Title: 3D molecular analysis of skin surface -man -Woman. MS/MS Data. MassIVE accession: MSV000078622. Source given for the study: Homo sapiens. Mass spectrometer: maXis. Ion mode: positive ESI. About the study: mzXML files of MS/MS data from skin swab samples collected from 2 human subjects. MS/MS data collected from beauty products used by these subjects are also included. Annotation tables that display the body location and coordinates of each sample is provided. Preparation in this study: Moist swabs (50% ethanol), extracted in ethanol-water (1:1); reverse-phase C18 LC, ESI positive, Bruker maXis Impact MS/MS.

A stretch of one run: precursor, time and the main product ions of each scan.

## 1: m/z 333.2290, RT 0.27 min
mz:277.091 y:100
mz:288.166 y:43
mz:253.268 y:42
mz:126.129 y:35
mz:194.192 y:29
mz:183.111 y:28
mz:221.207 y:24
mz:115.034 y:23
mz:276.162 y:22
mz:108.094 y:21
mz:222.048 y:21
mz:208.211 y:21
mz:278.080 y:20
mz:152.070 y:19
mz:276.910 y:19
mz:210.188 y:18
mz:289.187 y:16
mz:331.211 y:15
mz:91.055 y:12
mz:212.201 y:12
mz:195.206 y:10
mz:240.147 y:9
mz:277.964 y:9
mz:239.253 y:7
mz:148.935 y:7

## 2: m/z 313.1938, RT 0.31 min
mz:207.124 y:100
mz:145.083 y:87
mz:101.057 y:83
mz:163.101 y:59
mz:135.039 y:58
mz:251.144 y:58
mz:133.090 y:52
mz:89.057 y:50
mz:194.961 y:50
mz:265.077 y:50
mz:306.213 y:50
mz:225.136 y:48
mz:253.255 y:45
mz:134.089 y:43
mz:269.102 y:41
mz:113.107 y:39
mz:220.101 y:39
mz:189.113 y:38
mz:141.087 y:38
mz:151.099 y:38
mz:116.070 y:37
mz:274.976 y:37
mz:311.257 y:37
mz:226.999 y:33
mz:145.160 y:22
mz:177.112 y:19

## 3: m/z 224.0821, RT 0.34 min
mz:201.058 y:100
mz:171.019 y:90
mz:183.052 y:76
mz:205.014 y:53
mz:124.973 y:53
mz:196.043 y:49
mz:224.079 y:47
mz:189.143 y:46
mz:182.052 y:45
mz:188.971 y:44
mz:138.996 y:43
mz:199.027 y:43
mz:207.067 y:43
mz:200.064 y:42
mz:131.993 y:42
mz:137.961 y:42
mz:169.022 y:42
mz:142.983 y:41
mz:181.053 y:41
mz:199.064 y:41
mz:221.810 y:41
mz:152.979 y:40
mz:180.034 y:39
mz:181.015 y:38
mz:201.028 y:37
mz:211.054 y:37
mz:182.948 y:36
mz:153.025 y:35
mz:207.120 y:35
mz:210.055 y:34
mz:152.010 y:33
mz:126.972 y:31
mz:198.051 y:31
mz:202.016 y:29
mz:165.991 y:23
mz:204.043 y:19

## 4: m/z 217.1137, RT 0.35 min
mz:130.998 y:100
mz:170.981 y:91
mz:215.015 y:91
mz:133.923 y:80
mz:200.151 y:80
mz:117.068 y:79
mz:191.105 y:75
mz:149.011 y:62
mz:177.006 y:34
mz:215.088 y:27

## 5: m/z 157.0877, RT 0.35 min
mz:157.084 y:100
mz:139.002 y:52
mz:117.935 y:39
mz:112.007 y:37
mz:141.956 y:34
mz:125.033 y:27
mz:96.973 y:25
mz:154.095 y:9

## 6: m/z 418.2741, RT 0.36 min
mz:401.240 y:100
mz:402.230 y:67
mz:197.948 y:50
mz:311.960 y:45
mz:251.151 y:44
mz:328.958 y:35
mz:406.007 y:35
mz:357.738 y:34
mz:233.150 y:32
mz:163.018 y:29
mz:179.114 y:28
mz:313.057 y:28
mz:367.208 y:26
mz:323.024 y:25
mz:345.941 y:21
mz:355.210 y:21
mz:357.949 y:12
mz:357.418 y:8
mz:168.203 y:4

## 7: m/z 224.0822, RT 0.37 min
mz:201.059 y:100
mz:201.023 y:40
mz:183.014 y:38
mz:181.036 y:31
mz:171.014 y:31
mz:211.059 y:28
mz:224.078 y:25
mz:202.065 y:25
mz:141.955 y:23
mz:183.048 y:23
mz:140.992 y:19
mz:126.961 y:19
mz:187.979 y:18
mz:122.977 y:17
mz:136.981 y:17
mz:152.013 y:17
mz:213.062 y:16
mz:181.945 y:15
mz:212.057 y:15
mz:195.147 y:15
mz:199.016 y:15
mz:207.038 y:15
mz:126.988 y:15
mz:182.988 y:15
mz:207.010 y:15
mz:101.063 y:14
mz:182.937 y:14
mz:109.953 y:14
mz:152.979 y:14
mz:175.027 y:14
mz:127.965 y:13
mz:143.975 y:13
mz:200.021 y:13
mz:97.967 y:13
mz:124.972 y:13
mz:98.958 y:13

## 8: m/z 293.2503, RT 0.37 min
mz:160.133 y:100
mz:291.143 y:89
mz:235.022 y:39
mz:273.213 y:37
mz:160.168 y:33
mz:225.124 y:32
mz:249.008 y:30
mz:212.995 y:29
mz:143.951 y:29
mz:168.908 y:28
mz:149.957 y:28
mz:274.221 y:27
mz:158.115 y:26
mz:161.139 y:25
mz:209.925 y:25
mz:250.990 y:25
mz:272.915 y:25
mz:221.944 y:24
mz:241.895 y:23
mz:140.108 y:21
mz:197.195 y:19
mz:204.920 y:18
mz:145.964 y:3

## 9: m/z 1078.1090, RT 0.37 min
mz:157.084 y:100
mz:215.018 y:67
mz:186.105 y:61
mz:159.090 y:49
mz:861.739 y:49
mz:870.628 y:46
mz:954.832 y:44
mz:957.600 y:43
mz:446.818 y:39
mz:822.343 y:39
mz:906.766 y:37
mz:106.936 y:36
mz:1010.858 y:36
mz:719.766 y:35
mz:578.020 y:34
mz:762.734 y:34
mz:884.343 y:34
mz:441.911 y:29
mz:863.323 y:27
mz:915.733 y:27
mz:618.801 y:26
mz:982.044 y:26
mz:496.710 y:25
mz:968.808 y:19
mz:921.033 y:16
mz:570.720 y:6
mz:762.196 y:5

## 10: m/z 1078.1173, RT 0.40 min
mz:157.085 y:100
mz:747.040 y:21
mz:772.787 y:18
mz:759.726 y:14
mz:158.089 y:14
mz:972.776 y:13
mz:885.710 y:11
mz:951.791 y:11
mz:789.992 y:11
mz:765.357 y:11
mz:889.718 y:10
mz:852.298 y:9
mz:897.312 y:9
mz:1033.824 y:9
mz:252.976 y:9
mz:821.796 y:9
mz:899.555 y:9
mz:871.809 y:8
mz:905.131 y:8
mz:1016.712 y:8
mz:218.781 y:8
mz:732.758 y:8
mz:946.728 y:8
mz:943.981 y:7
mz:869.895 y:6
mz:238.263 y:6
mz:954.857 y:5
mz:945.008 y:5
mz:971.752 y:5
mz:800.715 y:4
mz:238.196 y:4
mz:422.881 y:3

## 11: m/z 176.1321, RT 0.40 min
mz:139.008 y:100
mz:141.958 y:87
mz:158.117 y:85
mz:99.001 y:62
mz:173.970 y:60
mz:174.080 y:52
mz:117.002 y:21

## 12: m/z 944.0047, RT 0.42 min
mz:943.999 y:100
mz:845.047 y:24
mz:854.413 y:21
mz:733.388 y:19
mz:915.607 y:18
mz:608.898 y:17
mz:703.752 y:17
mz:662.917 y:16
mz:784.817 y:16
mz:672.351 y:15
mz:734.860 y:15
mz:925.798 y:14
mz:890.899 y:14
mz:692.931 y:12
mz:898.708 y:11
mz:926.760 y:11
mz:667.721 y:10
mz:825.799 y:10
mz:848.735 y:6
mz:942.130 y:3

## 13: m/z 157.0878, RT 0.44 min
mz:157.084 y:100
mz:106.993 y:20
mz:117.040 y:13
mz:116.976 y:12
mz:141.958 y:12
mz:155.122 y:11
mz:125.000 y:11
mz:117.938 y:11
mz:97.965 y:10
mz:155.090 y:10
mz:113.942 y:9
mz:140.108 y:8
mz:116.997 y:7
mz:139.851 y:5

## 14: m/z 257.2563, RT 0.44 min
mz:255.266 y:100
mz:219.051 y:94
mz:239.160 y:80
mz:96.082 y:67
mz:215.196 y:54
mz:255.158 y:54
mz:210.003 y:51
mz:147.115 y:39
mz:240.149 y:39
mz:236.935 y:38
mz:219.216 y:33
mz:130.875 y:20
mz:224.172 y:18

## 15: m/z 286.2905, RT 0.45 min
mz:221.038 y:100
mz:244.237 y:94
mz:239.148 y:92
mz:269.171 y:85
mz:215.196 y:84
mz:168.986 y:81
mz:172.099 y:76
mz:241.060 y:76
mz:133.083 y:69
mz:144.107 y:69
mz:197.003 y:65
mz:227.173 y:63
mz:155.973 y:56
mz:157.081 y:55
mz:243.131 y:55
mz:263.941 y:55
mz:160.957 y:52
mz:277.900 y:50
mz:131.103 y:48
mz:197.067 y:27

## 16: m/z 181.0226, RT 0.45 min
mz:141.958 y:100
mz:163.094 y:56
mz:163.013 y:32
mz:172.993 y:31
mz:128.943 y:30
mz:141.007 y:30
mz:141.167 y:30
mz:141.982 y:30
mz:121.028 y:27
mz:166.063 y:25
mz:155.973 y:24
mz:139.967 y:23
mz:126.947 y:21
mz:159.967 y:21
mz:133.065 y:17
mz:141.189 y:11
mz:162.019 y:10

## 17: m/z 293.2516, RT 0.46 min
mz:291.143 y:100
mz:207.955 y:34
mz:218.969 y:33
mz:274.212 y:32
mz:160.135 y:30
mz:157.088 y:30
mz:208.995 y:29
mz:235.214 y:28
mz:209.105 y:26
mz:244.937 y:23
mz:273.247 y:23
mz:211.948 y:22
mz:100.993 y:20
mz:273.222 y:20
mz:141.111 y:18
mz:227.936 y:15
mz:142.119 y:10
mz:227.149 y:9

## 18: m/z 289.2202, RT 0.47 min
mz:157.089 y:100
mz:142.119 y:59
mz:229.172 y:57
mz:273.213 y:54
mz:183.018 y:51
mz:102.948 y:47
mz:139.891 y:42
mz:158.085 y:42
mz:225.957 y:39
mz:210.018 y:38
mz:159.117 y:36
mz:238.070 y:34
mz:156.087 y:33
mz:286.995 y:31

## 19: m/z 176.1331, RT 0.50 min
mz:158.120 y:100
mz:129.111 y:77
mz:106.990 y:43
mz:138.961 y:39
mz:116.977 y:37
mz:114.968 y:36
mz:133.932 y:36
mz:158.010 y:36
mz:174.125 y:35
mz:174.051 y:34
mz:128.957 y:33
mz:141.958 y:12

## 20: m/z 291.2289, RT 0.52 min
mz:157.085 y:100
mz:273.214 y:59
mz:160.136 y:35
mz:291.226 y:34
mz:222.122 y:23
mz:228.982 y:22
mz:206.155 y:20
mz:234.126 y:20
mz:158.085 y:20
mz:289.211 y:20
mz:142.122 y:19
mz:254.875 y:19
mz:251.970 y:18
mz:158.112 y:18
mz:275.227 y:17
mz:251.204 y:16
mz:199.058 y:16
mz:251.996 y:16
mz:276.258 y:15
mz:219.169 y:13
mz:277.960 y:13
mz:274.910 y:12
mz:146.122 y:5
mz:91.942 y:2

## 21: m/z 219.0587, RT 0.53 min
mz:217.104 y:100
mz:130.010 y:40
mz:164.013 y:34
mz:128.073 y:32
mz:128.959 y:31
mz:157.083 y:30
mz:193.990 y:30
mz:148.972 y:29
mz:217.136 y:28
mz:131.001 y:27
mz:199.982 y:27
mz:191.058 y:23
mz:158.917 y:22
mz:194.098 y:12
mz:158.984 y:10

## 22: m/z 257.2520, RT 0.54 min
mz:213.864 y:100
mz:215.146 y:89
mz:197.911 y:69
mz:218.969 y:66
mz:237.101 y:66
mz:187.010 y:62
mz:240.017 y:55
mz:219.054 y:54
mz:239.142 y:54
mz:237.070 y:49
mz:155.147 y:48

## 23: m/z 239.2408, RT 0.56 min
mz:191.058 y:100
mz:164.998 y:52
mz:237.227 y:46
mz:219.047 y:46
mz:224.113 y:44
mz:95.087 y:34
mz:133.088 y:26
mz:126.963 y:24
mz:175.024 y:16
mz:196.871 y:9

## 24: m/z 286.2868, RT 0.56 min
mz:217.109 y:100
mz:157.083 y:97
mz:117.040 y:93
mz:269.167 y:93
mz:267.157 y:87
mz:229.956 y:85
mz:198.029 y:82
mz:142.129 y:77
mz:269.069 y:72
mz:202.959 y:63
mz:244.934 y:62
mz:284.325 y:60
mz:241.035 y:57
mz:267.258 y:53
mz:286.284 y:47
mz:165.111 y:45
mz:270.903 y:43
mz:266.263 y:42

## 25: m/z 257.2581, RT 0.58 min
mz:219.055 y:100
mz:239.155 y:68
mz:239.927 y:39
mz:196.185 y:34
mz:145.992 y:32
mz:159.137 y:32
mz:139.106 y:31
mz:220.967 y:30
mz:232.934 y:30
mz:198.968 y:29
mz:220.854 y:28
mz:133.083 y:27
mz:233.204 y:27
mz:240.146 y:27
mz:217.992 y:26
mz:178.917 y:24
mz:213.920 y:19
mz:237.030 y:19
mz:195.960 y:18

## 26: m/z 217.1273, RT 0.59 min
mz:193.132 y:100
mz:158.086 y:82
mz:191.994 y:77
mz:184.939 y:71
mz:157.086 y:68
mz:194.950 y:68
mz:173.043 y:66
mz:115.011 y:63
mz:196.004 y:62
mz:215.015 y:60
mz:171.025 y:57
mz:202.919 y:55
mz:191.061 y:54
mz:116.067 y:49
mz:215.132 y:32
mz:176.951 y:20

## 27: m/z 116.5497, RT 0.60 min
mz:116.548 y:100
mz:98.894 y:50

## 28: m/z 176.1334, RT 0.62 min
mz:154.076 y:100
mz:138.120 y:61
mz:158.120 y:50
mz:99.073 y:43
mz:158.994 y:43
mz:159.979 y:43
mz:158.963 y:40
mz:158.002 y:38
mz:117.933 y:37
mz:174.080 y:37
mz:150.010 y:36
mz:134.982 y:35
mz:174.109 y:35
mz:160.975 y:34
mz:128.953 y:23

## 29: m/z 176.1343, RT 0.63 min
mz:158.967 y:100
mz:139.116 y:64
mz:154.080 y:63
mz:149.952 y:52
mz:139.003 y:51
mz:140.077 y:50
mz:132.005 y:44
mz:135.966 y:43
mz:158.002 y:38
mz:159.120 y:16
mz:142.136 y:14

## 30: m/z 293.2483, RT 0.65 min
mz:160.135 y:100
mz:273.218 y:77
mz:291.234 y:56
mz:140.115 y:34
mz:157.085 y:33
mz:250.876 y:27
mz:250.961 y:26
mz:252.976 y:26
mz:168.916 y:24
mz:206.046 y:24
mz:161.136 y:24
mz:174.929 y:23
mz:158.119 y:22
mz:291.142 y:22
mz:219.054 y:21
mz:208.990 y:19
mz:286.857 y:19
mz:160.168 y:15
mz:274.218 y:14
mz:291.349 y:11
mz:115.964 y:10
mz:106.977 y:7
